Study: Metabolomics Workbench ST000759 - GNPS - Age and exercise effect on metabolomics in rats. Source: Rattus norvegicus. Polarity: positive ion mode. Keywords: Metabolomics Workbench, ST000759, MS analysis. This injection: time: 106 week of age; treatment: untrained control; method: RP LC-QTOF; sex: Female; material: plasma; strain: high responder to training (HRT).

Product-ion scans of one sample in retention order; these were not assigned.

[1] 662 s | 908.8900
551.4944 = 2.3
577.5192 = 3.7
578.5215 = 7.8
579.5330 = 57.6
581.5444 = 2.0
605.5501 = 12.0
606.5546 = 42.5
607.5618 = 100.0
608.5702 = 22.7
609.5713 = 32.4
633.5786 = 2.4
634.5840 = 8.1
635.5957 = 41.2

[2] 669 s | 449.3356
59.0630 = 100.0
88.1115 = 15.1
102.1290 = 17.2
350.3276 = 7.8

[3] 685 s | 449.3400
59.0629 = 42.6
88.1135 = 2.4
102.1284 = 4.6
350.3385 = 0.9
364.1371 = 0.9
387.0861 = 1.8
431.0912 = 1.2
449.3400 = 100.0

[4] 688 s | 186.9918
84.0799 = 3.3
85.0426 = 2.3
85.9453 = 7.3
98.9747 = 3.5
102.1285 = 2.3
103.0492 = 3.3
104.9924 = 100.0
105.0269 = 4.1
110.9544 = 2.4
127.0896 = 2.8
127.1208 = 3.1
127.1280 = 2.2
127.9564 = 32.0
128.0898 = 3.1
145.0958 = 32.0
168.9989 = 2.3
169.0892 = 3.9
169.9662 = 48.2

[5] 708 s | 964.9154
551.5046 = 7.5
579.5349 = 19.6
607.5683 = 2.1
635.5965 = 1.1
663.6290 = 24.7
677.6443 = 1.1
691.6589 = 31.7
719.6949 = 0.7
879.7489 = 0.7
964.9290 = 100.0

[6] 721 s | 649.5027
88.1128 = 15.6
562.4028 = 100.0
649.5021 = 37.6

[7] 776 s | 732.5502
88.1134 = 1.8
89.0608 = 0.5
133.0846 = 2.2
177.1127 = 1.1
184.0724 = 1.8
459.2753 = 0.7
547.3328 = 10.2
647.5703 = 0.8
715.5010 = 1.1
715.5279 = 0.5
732.5471 = 100.0

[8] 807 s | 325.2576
84.0821 = 4.1
88.1127 = 100.0
102.1277 = 3.0
127.0873 = 4.0
180.1747 = 2.4
181.0584 = 2.2
183.0073 = 2.2
208.1696 = 8.2
223.1065 = 5.8
224.1030 = 2.7
224.1770 = 2.7
238.1572 = 13.9
242.1512 = 2.1
242.1855 = 11.0
264.9876 = 8.8
283.1793 = 2.8
308.2611 = 2.6

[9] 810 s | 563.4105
88.1127 = 19.0
89.1151 = 2.7
102.1290 = 1.3
173.0824 = 6.2
268.1234 = 0.8
413.2673 = 14.9
476.3037 = 3.5
503.1235 = 1.4
503.1748 = 0.8
503.1971 = 1.4
503.2517 = 0.8
503.2898 = 3.1
503.3103 = 3.3
546.1254 = 3.2
563.4044 = 100.0

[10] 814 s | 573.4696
59.0628 = 16.1
88.1127 = 2.7
102.1278 = 0.6
182.1782 = 0.7
356.2893 = 1.3
413.2764 = 0.6
415.2727 = 3.0
440.3843 = 0.9
453.1829 = 3.1
455.2130 = 0.9
513.1858 = 0.6
513.2132 = 2.2
513.2377 = 3.1
522.2953 = 0.9
538.4769 = 1.9
538.5009 = 1.6
556.4271 = 2.3
573.4642 = 100.0

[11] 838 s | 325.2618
84.0816 = 4.0
88.1128 = 100.0
102.1275 = 2.6
127.0865 = 3.3
180.1722 = 2.5
181.0592 = 2.7
196.1449 = 4.7
208.1694 = 7.6
223.1079 = 7.8
224.1118 = 5.6
224.1706 = 2.7
238.1540 = 15.6
242.1876 = 11.8
264.9884 = 9.0
265.0679 = 2.3
308.1963 = 4.3
308.2610 = 4.3
325.2661 = 79.3

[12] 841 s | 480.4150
88.1130 = 100.0
89.1163 = 37.1
90.1193 = 3.2

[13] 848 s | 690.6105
161.1322 = 2.2
243.2098 = 2.1
369.3518 = 100.0
673.4984 = 4.1
673.5898 = 2.1
690.6175 = 44.8

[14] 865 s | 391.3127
57.0725 = 2.1
71.0872 = 3.2
113.1329 = 2.5
149.0234 = 100.0
167.0341 = 13.2
261.1495 = 2.4
279.1599 = 7.8

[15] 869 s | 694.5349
407.2570 = 2.1
579.5342 = 100.0
694.5385 = 30.4

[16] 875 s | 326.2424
59.0524 = 3.4
84.0818 = 3.8
88.1130 = 100.0
89.1153 = 5.0
102.1284 = 4.7
107.9681 = 6.1
183.0994 = 3.4
238.1522 = 3.3
239.1453 = 8.8
241.0583 = 3.9
243.1857 = 3.1
265.9584 = 11.5
265.9971 = 4.5
266.0691 = 3.1
266.1546 = 3.3
284.1625 = 3.9
309.1732 = 5.3
309.2268 = 17.0

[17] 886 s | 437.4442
88.1129 = 100.0
89.1143 = 2.1
102.1274 = 4.8
149.0228 = 16.9
150.0262 = 7.2
167.0332 = 3.7
256.9638 = 7.5
280.1602 = 2.2
350.2156 = 5.7
350.3425 = 13.9
377.1258 = 2.5
377.1988 = 13.2
377.2448 = 9.7
392.2881 = 22.0
420.3259 = 3.7
437.4458 = 65.3

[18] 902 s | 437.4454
88.1127 = 100.0
102.1292 = 4.4
149.0222 = 16.8
150.0268 = 6.7
167.0310 = 3.8
256.9649 = 11.1
350.2130 = 5.0
350.3409 = 16.3
377.1545 = 2.8
377.2023 = 14.7
377.2462 = 6.0
379.2145 = 2.8
391.2877 = 3.0
392.2878 = 24.9
402.3393 = 2.9
419.2509 = 2.9
420.3196 = 4.9
437.4474 = 77.1

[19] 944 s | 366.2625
88.1128 = 65.4
201.0455 = 11.1
204.0557 = 2.4
279.0929 = 100.0
349.2933 = 2.1
366.2636 = 20.7

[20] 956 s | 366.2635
88.1130 = 62.6
201.0462 = 10.4
279.0936 = 100.0
366.2660 = 22.0

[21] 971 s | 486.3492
59.0629 = 2.4
88.1128 = 37.4
102.1290 = 2.9
132.1342 = 1.6
269.1108 = 1.3
399.2353 = 0.8
399.2568 = 2.3
401.1616 = 1.3
413.2640 = 2.6
425.9742 = 1.6
426.0602 = 1.3
451.4127 = 1.7
469.4146 = 1.4
469.4348 = 1.1
486.3562 = 100.0

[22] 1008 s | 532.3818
55.0203 = 2.5
89.0066 = 2.2
115.0211 = 3.7
143.0158 = 27.4
161.0250 = 2.9
277.2161 = 2.3
329.2143 = 35.3
347.2267 = 2.5
403.2349 = 2.8
515.3590 = 9.4
515.4128 = 100.0
532.3861 = 41.9

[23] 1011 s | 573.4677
59.0626 = 14.4
88.1121 = 1.6
253.9800 = 0.5
355.2847 = 0.6
356.2878 = 0.8
412.3487 = 1.5
413.2639 = 2.2
414.2656 = 1.0
415.2690 = 3.1
440.3894 = 0.9
453.1877 = 4.0
513.2108 = 1.6
513.2371 = 1.1
538.4858 = 1.3
556.4181 = 2.1
573.4644 = 100.0

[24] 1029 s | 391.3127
57.0725 = 2.1
71.0872 = 3.3
113.1330 = 2.5
149.0233 = 100.0
167.0339 = 13.2
261.1483 = 2.5
279.1598 = 7.8

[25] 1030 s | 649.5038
88.1129 = 15.9
562.4042 = 100.0

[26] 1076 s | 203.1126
82.9988 = 96.1
101.0087 = 67.9
102.0917 = 2.8
111.0031 = 3.9
119.0203 = 2.9
128.9555 = 2.4
143.0190 = 17.3
143.0549 = 100.0
161.0654 = 4.9
186.1130 = 3.1
203.1125 = 34.4

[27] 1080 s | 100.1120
53.0417 = 4.6
55.0573 = 100.0
58.0691 = 2.6
83.0870 = 94.1
100.1138 = 95.8

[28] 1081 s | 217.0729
54.9883 = 9.8
71.9543 = 4.3
96.9971 = 3.8
98.9756 = 100.0
114.9198 = 8.9
118.0834 = 2.1
155.0826 = 9.6
157.0190 = 51.6
157.0521 = 9.6
157.0831 = 3.2
158.0111 = 4.8
158.0210 = 4.8
158.9442 = 3.2
173.0813 = 5.1
175.0308 = 5.1
200.1445 = 9.1

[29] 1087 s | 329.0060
80.9745 = 4.9
88.1126 = 2.7
98.9840 = 95.2
102.1264 = 4.5
174.9923 = 37.5
176.9893 = 15.2
180.9747 = 2.9
183.0752 = 6.2
228.1107 = 4.0
250.8621 = 3.7
251.0014 = 28.4
252.9970 = 35.3
268.9975 = 4.8
269.1862 = 3.8
270.1449 = 8.2
310.8692 = 2.1
312.3092 = 2.6
329.0068 = 100.0

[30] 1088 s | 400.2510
74.0959 = 3.3
88.1128 = 100.0
102.1270 = 3.4
214.9534 = 3.3
219.9586 = 3.5
220.9182 = 3.9
256.9655 = 8.8
257.0064 = 2.9
257.9638 = 9.3
279.9475 = 3.7
280.0536 = 2.9
320.0251 = 2.9
337.9813 = 2.9
338.9698 = 11.6
339.9707 = 27.3
383.2670 = 4.4
383.2974 = 3.9
400.2483 = 53.8

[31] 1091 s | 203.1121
82.9987 = 100.0
101.0089 = 86.1
101.9510 = 2.9
111.0043 = 4.9
119.0197 = 4.0
143.0200 = 13.1
143.0554 = 98.1
161.0687 = 7.6
161.1009 = 2.2
186.1242 = 3.5
203.1125 = 42.7

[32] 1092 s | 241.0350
85.0375 = 2.5
98.9768 = 10.9
127.0882 = 4.2
140.0022 = 4.0
159.0371 = 3.0
180.9784 = 100.0
181.0155 = 5.5
198.9879 = 2.1
199.1093 = 3.3
199.1500 = 2.2
241.0379 = 4.6

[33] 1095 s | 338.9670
98.9757 = 28.2
102.1309 = 3.9
158.9956 = 39.8
159.0329 = 14.9
174.9382 = 10.7
180.9768 = 7.8
214.9525 = 5.4
216.9868 = 3.5
218.9278 = 7.0
219.0170 = 17.6
219.0528 = 17.5
219.0910 = 8.8
256.9643 = 59.8
278.9539 = 4.2
279.0370 = 4.2
279.0746 = 7.7
279.1144 = 3.7
338.9686 = 100.0

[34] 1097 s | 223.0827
58.9801 = 6.1
84.9951 = 5.1
93.0326 = 4.7
102.9683 = 85.2
103.0094 = 5.2
121.0286 = 8.0
143.0202 = 7.5
143.0534 = 6.1
145.0509 = 8.6
149.0237 = 100.0
162.9884 = 9.1
163.0243 = 44.9
177.0535 = 26.8
181.0642 = 6.1
181.0973 = 12.6
203.0722 = 5.3
205.0747 = 4.9
205.1221 = 4.9

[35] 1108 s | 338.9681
98.9761 = 28.9
102.1275 = 4.4
158.9959 = 42.6
159.0326 = 16.0
174.9381 = 9.4
180.9794 = 6.7
214.9544 = 4.7
216.9861 = 4.6
218.9338 = 8.3
219.0182 = 20.4
219.0547 = 20.5
219.0889 = 6.6
256.9652 = 69.4
256.9961 = 4.1
278.9928 = 5.3
279.0779 = 7.3
279.1107 = 3.8
338.9675 = 100.0

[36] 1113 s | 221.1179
62.9831 = 13.2
82.9991 = 59.1
98.9760 = 69.3
100.9751 = 100.0
101.0091 = 47.1
102.9667 = 10.2
137.0808 = 11.3
143.0192 = 29.9
143.0555 = 85.0
159.0312 = 10.5
161.0023 = 26.7
161.0316 = 77.9
161.1005 = 36.7
175.1477 = 10.4
179.0561 = 17.6
179.0861 = 14.1
203.0778 = 28.7
203.1102 = 53.7

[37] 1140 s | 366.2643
88.1127 = 50.8
181.0615 = 2.0
201.0449 = 11.3
223.1068 = 6.0
279.0927 = 100.0
282.1837 = 3.9
283.1751 = 2.5
306.1602 = 4.2
366.2590 = 12.9
